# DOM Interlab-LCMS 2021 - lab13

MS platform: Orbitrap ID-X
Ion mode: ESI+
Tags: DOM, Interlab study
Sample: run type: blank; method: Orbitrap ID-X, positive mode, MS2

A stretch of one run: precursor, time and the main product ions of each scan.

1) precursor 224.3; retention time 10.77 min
224.4: 999, 114.1: 776, 93.2: 586, 155.1: 561, 165.2: 387, 183.2: 378, 160.1: 288, 132.1: 284, 121.2: 281, 142.1: 244, 79.1: 152, 58.1: 126, 173.5: 115, 201.2: 104

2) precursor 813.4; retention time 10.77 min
313.6: 999, 552.1: 265, 314.6: 264, 553.1: 225, 539.8: 196, 173.5: 113, 239.5: 112, 540.8: 85, 173.5: 85, 532.1: 42, 381.9: 40, 465.7: 36, 222.1: 35, 374.6: 33

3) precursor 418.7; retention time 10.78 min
201.3: 999, 401.6: 642, 129.2: 440, 111.2: 252, 183.3: 188, 147.2: 183, 101.2: 175, 402.6: 136, 329.5: 114, 149.2: 112, 173.5: 86, 71.2: 61, 89.2: 53, 202.3: 53

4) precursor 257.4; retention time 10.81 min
257.4: 999, 239.3: 403, 211.3: 345, 173.5: 286, 215.3: 214, 173.5: 187, 187.3: 182, 183.3: 77, 190.3: 53, 78.6: 50, 162.8: 50, 196.3: 50, 59.5: 49, 213.4: 48

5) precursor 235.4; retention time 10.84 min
57.1: 999, 235.4: 868, 179.2: 535, 173.5: 141, 235.4: 130, 161.2: 103, 217.3: 97, 110.1: 71, 195.2: 57, 154.1: 48, 162.2: 44, 141.3: 43, 189.3: 40, 188.0: 40

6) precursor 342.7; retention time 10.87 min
342.7: 999, 186.4: 297, 173.5: 279, 301.4: 107, 163.2: 105, 97.2: 93, 83.2: 83, 96.0: 57, 282.1: 56, 62.7: 54, 217.9: 52, 62.6: 52, 87.1: 51, 94.4: 51

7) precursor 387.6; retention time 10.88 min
331.5: 999, 175.2: 381, 387.6: 256, 332.5: 172, 275.3: 140, 173.5: 127, 83.1: 91, 387.6: 84, 231.3: 79, 227.3: 73, 172.3: 38, 83.1: 36, 71.1: 35, 376.5: 35

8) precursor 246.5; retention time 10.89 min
246.5: 999, 177.1: 208, 173.5: 131, 115.1: 118, 106.2: 108, 88.2: 94, 228.5: 76, 70.1: 70, 205.2: 66, 180.3: 45, 160.3: 44, 160.8: 44, 137.5: 44, 221.4: 43

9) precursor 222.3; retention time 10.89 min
222.3: 999, 58.1: 521, 119.2: 450, 178.3: 405, 91.1: 313, 135.2: 279, 163.2: 253, 173.5: 211, 112.1: 198, 118.2: 171, 153.1: 168, 222.4: 119, 158.1: 113, 181.2: 113

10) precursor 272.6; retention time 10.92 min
272.6: 999, 173.5: 164, 231.5: 99, 254.5: 75, 62.1: 63, 57.1: 59, 255.6: 44, 195.8: 40, 145.7: 39, 169.5: 37, 194.3: 37, 167.2: 36, 179.8: 35, 204.3: 33

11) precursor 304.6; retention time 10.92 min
304.6: 999, 91.1: 402, 212.4: 270, 58.1: 138, 213.5: 14, 92.1: 11

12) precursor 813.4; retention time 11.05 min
313.6: 999, 552.1: 399, 553.1: 304, 314.6: 248, 539.8: 120, 239.5: 97, 540.8: 66, 313.6: 42, 173.5: 41, 95.2: 40, 465.7: 39, 257.5: 32, 109.2: 27, 123.2: 25

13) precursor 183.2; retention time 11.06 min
119.1: 999, 114.1: 719, 142.1: 565, 101.1: 231, 60.0: 219, 57.0: 179, 142.1: 134, 132.1: 133, 155.1: 103, 183.4: 97, 173.5: 80, 73.0: 75, 123.2: 66, 129.1: 47

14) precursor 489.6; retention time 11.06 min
489.6: 999, 173.5: 171, 173.5: 137, 138.3: 46, 164.6: 43, 95.8: 43, 295.0: 41, 432.4: 40, 125.5: 39, 216.7: 39, 102.3: 38, 99.3: 38

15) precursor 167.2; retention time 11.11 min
85.0: 999, 103.1: 206, 126.1: 118, 57.0: 101, 167.2: 84, 144.1: 73, 121.1: 68, 90.8: 59, 90.0: 50, 80.3: 47, 123.6: 46, 53.5: 45, 57.5: 45, 89.4: 44

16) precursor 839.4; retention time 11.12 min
313.6: 999, 339.6: 658, 579.1: 652, 578.1: 502, 314.6: 373, 340.6: 326, 539.8: 224, 173.5: 146, 583.8: 140, 146.9: 127, 714.3: 108, 423.2: 104, 268.5: 104, 251.1: 101

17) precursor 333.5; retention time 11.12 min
166.2: 999, 167.2: 757, 165.2: 686, 168.2: 38, 185.3: 34, 173.5: 27, 294.4: 25, 166.2: 19, 167.2: 14

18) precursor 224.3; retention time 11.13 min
114.1: 999, 224.4: 707, 142.1: 518, 93.2: 498, 165.2: 318, 160.1: 217, 121.2: 196, 155.1: 173, 183.2: 152, 132.1: 143, 79.1: 132, 98.1: 128, 58.1: 113, 57.0: 110

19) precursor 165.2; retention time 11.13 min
165.2: 999, 122.2: 239, 150.2: 136, 107.1: 106, 95.1: 39, 135.2: 36, 79.1: 20, 105.1: 18, 165.3: 18, 107.2: 17, 107.2: 17, 148.2: 16, 124.2: 15, 124.2: 11

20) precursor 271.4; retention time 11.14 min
271.4: 999, 253.4: 401, 225.4: 275, 230.5: 150, 229.3: 133, 201.3: 92, 256.4: 35, 243.4: 33, 197.3: 31, 58.1: 30, 210.3: 29, 173.5: 23, 254.4: 19, 207.3: 19

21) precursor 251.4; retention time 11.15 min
251.4: 999, 57.1: 953, 177.3: 641, 195.3: 397, 205.3: 303, 81.2: 242, 97.2: 231, 149.2: 210, 159.3: 163, 59.1: 152, 69.1: 107, 135.2: 93, 173.5: 64, 69.1: 63

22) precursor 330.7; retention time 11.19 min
330.7: 999, 330.7: 76, 173.5: 68, 312.6: 62, 221.2: 46, 99.1: 45, 146.8: 45, 173.5: 44, 96.4: 38, 174.2: 37, 278.5: 36, 150.1: 36, 160.9: 36, 85.8: 35

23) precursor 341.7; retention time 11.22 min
296.6: 999, 341.7: 696, 173.5: 204, 301.4: 168, 149.2: 125, 297.6: 120, 341.6: 94, 146.8: 93, 121.2: 81, 300.6: 66, 88.2: 64, 290.2: 63, 155.1: 62, 105.0: 60

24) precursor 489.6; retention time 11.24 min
489.6: 999, 173.5: 140, 173.5: 94, 339.7: 26, 388.0: 26, 257.1: 26, 169.4: 25, 103.6: 24, 72.5: 24, 76.3: 23, 328.6: 23, 113.4: 22, 100.1: 21

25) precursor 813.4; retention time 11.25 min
313.6: 999, 552.1: 382, 553.1: 309, 314.6: 291, 539.8: 148, 173.5: 99, 540.8: 82, 239.5: 77, 173.5: 50, 465.7: 43, 109.2: 35, 95.2: 35, 257.5: 29, 331.6: 23

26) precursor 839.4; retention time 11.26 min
313.6: 999, 579.1: 593, 339.6: 514, 578.1: 433, 173.5: 407, 314.6: 384, 340.6: 321, 583.8: 146, 539.8: 144, 265.5: 129, 540.8: 100, 173.5: 99, 565.9: 81, 239.5: 81

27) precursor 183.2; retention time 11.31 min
119.1: 999, 114.1: 862, 142.1: 760, 60.0: 275, 101.1: 269, 142.1: 148, 132.1: 142, 155.1: 141, 57.0: 135, 183.4: 119, 173.5: 67, 73.0: 66, 91.0: 60, 129.1: 52

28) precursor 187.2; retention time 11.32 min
88.1: 999, 187.3: 595, 83.2: 274, 120.1: 189, 55.1: 138, 119.1: 111, 173.5: 102, 146.2: 66, 123.1: 58, 108.1: 55, 142.1: 54, 117.5: 52, 162.7: 50, 122.1: 50

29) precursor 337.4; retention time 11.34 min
337.4: 999, 173.5: 278, 113.3: 32, 86.5: 32, 97.7: 32, 97.6: 31, 225.6: 31, 97.1: 31, 242.8: 31, 80.5: 30, 122.7: 30, 104.0: 30, 105.4: 28

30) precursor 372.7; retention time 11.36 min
372.7: 999, 173.5: 621, 116.2: 234, 93.1: 154, 75.1: 114, 120.2: 75, 284.3: 31, 119.7: 27, 336.8: 26, 68.6: 26, 114.2: 25, 283.5: 25, 305.8: 25, 183.4: 24
